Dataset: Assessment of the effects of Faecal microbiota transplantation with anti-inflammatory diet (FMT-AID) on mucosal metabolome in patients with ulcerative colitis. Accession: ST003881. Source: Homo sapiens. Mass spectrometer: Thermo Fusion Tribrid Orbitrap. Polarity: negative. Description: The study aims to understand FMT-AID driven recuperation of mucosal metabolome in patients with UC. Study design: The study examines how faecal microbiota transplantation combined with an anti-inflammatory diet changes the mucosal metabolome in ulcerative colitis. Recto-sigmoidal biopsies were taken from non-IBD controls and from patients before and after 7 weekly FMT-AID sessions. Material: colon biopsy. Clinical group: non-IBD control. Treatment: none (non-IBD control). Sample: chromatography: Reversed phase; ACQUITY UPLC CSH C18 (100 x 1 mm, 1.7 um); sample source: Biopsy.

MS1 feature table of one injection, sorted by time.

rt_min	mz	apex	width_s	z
12.71	325.5371	2.1e4	37	-
12.71	180.8996	2.0e4	87	-
12.71	259.8163	1.8e4	52	-
12.71	221.0104	1.3e4	48	-
12.71	172.8679	1.2e4	71	-
12.71	269.8451	9.4e3	48	-
12.71	139.0035	7.8e3	12	-
12.71	73.0293	7.0e3	16	-
12.74	134.8647	4.7e4	68	-
12.74	167.8366	4.2e4	41	-
12.74	136.8630	2.5e4	43	-
12.74	171.8319	1.4e4	36	-
12.74	121.9045	1.1e4	50	-
12.74	343.8673	1.0e4	46	-
12.74	338.8745	8.5e3	25	-
12.74	94.9806	7.5e3	37	-
12.77	134.8945	1.1e5	71	-
12.77	132.8677	8.5e4	71	-
12.77	163.8973	4.5e4	75	-
12.77	146.9829	1.2e4	77	-
12.77	658.9862	1.0e4	68	-
12.77	136.9322	9.0e3	14	-
12.77	361.8725	6.4e3	28	-
12.80	205.8397	4.0e4	52	-
12.80	162.8390	2.8e4	62	-
12.80	135.9019	2.5e4	73	-
12.80	667.0926	1.8e4	55	-
12.80	153.8685	1.6e4	46	-
12.80	197.8079	1.0e4	36	-
12.80	155.8655	1.0e4	55	-
12.80	324.5294	8.9e3	20	-
12.80	174.9604	8.8e3	21	-
12.80	490.8173	7.8e3	68	-
12.80	221.8518	7.6e3	23	-
12.80	196.9854	7.2e3	12	-
12.80	182.0458	7.2e3	32	-
12.83	170.8708	1.8e4	78	-
12.83	209.8338	1.3e4	50	-
12.83	164.8361	9.8e3	50	-
12.83	253.0831	6.9e3	41	-
12.86	215.8685	6.2e4	59	-
12.86	125.8730	1.7e4	62	-
12.86	652.0817	1.0e4	52	-
12.89	628.0701	1.2e4	54	-
12.89	189.8707	8.7e3	52	-
12.89	185.9161	7.1e3	12	-
12.92	90.9938	3.1e4	41	-
12.92	314.0235	7.8e3	50	-
12.92	223.8489	7.7e3	28	-
12.95	207.0147	8.9e3	78	-
12.95	582.8810	7.6e3	12	-
12.98	174.8290	6.8e3	18	-
12.98	184.9503	6.6e3	27	-
12.98	225.1133	6.4e3	16	-
13.01	268.8972	6.7e3	37	-
13.04	113.0606	6.7e3	23	-
13.07	608.0798	7.1e3	20	-
13.07	162.9337	5.6e3	18	-
13.09	146.9232	3.1e4	22	-
13.09	489.5716	9.7e3	28	-
13.09	85.0293	7.2e3	18	-
13.12	185.8750	1.1e4	59	-
13.15	170.9442	8.0e3	34	-
13.15	567.0528	7.6e3	57	-
13.15	211.0612	7.6e3	36	-
13.15	297.8619	5.5e3	9	-
13.18	202.9610	6.7e3	11	-
13.21	90.9938	3.9e4	16	-
13.21	89.0148	1.4e4	37	-
13.21	173.5394	1.2e4	30	-
13.21	137.8989	8.4e3	57	-
13.21	311.9346	6.9e3	27	-
13.24	393.8497	6.8e3	52	-
13.27	231.8807	8.0e3	41	-
13.27	105.0189	7.6e3	29	-
13.27	178.0509	5.7e3	13	-
13.30	218.9635	5.1e3	22	-
13.34	121.9044	1.0e4	27	-
13.34	253.0831	5.1e3	30	-
13.37	379.8210	7.1e3	36	-
13.43	174.9604	8.4e3	25	-
13.43	116.9142	7.8e3	11	-
13.45	154.9749	1.7e4	41	-
13.45	286.9124	6.6e3	12	-
13.48	343.8674	7.2e3	27	-
13.48	410.0473	5.7e3	21	-
13.54	184.8898	7.3e3	16	-
13.54	102.0276	4.7e3	23	-
13.57	91.0130	3.5e4	11	-
13.57	154.9748	1.7e4	14	-
13.57	89.0335	1.3e4	80	-
13.57	244.9479	6.4e3	20	-
13.57	272.9674	5.6e3	38	-
13.57	215.9218	5.5e3	18	-
13.57	174.9263	5.5e3	14	-
13.60	248.9096	7.0e3	41	-
13.60	297.2437	5.8e3	11	-
13.60	184.0979	5.0e3	12	-
13.63	608.0799	6.3e3	12	-
13.63	176.0353	6.3e3	20	-
13.69	162.0488	6.3e3	9	-
13.72	237.0617	5.5e3	21	-
13.78	91.0131	3.1e4	9	-
13.78	495.8462	5.5e3	12	-
13.81	154.9749	1.8e4	12	-
13.81	489.8296	5.9e3	14	-
13.81	497.5688	5.3e3	11	-
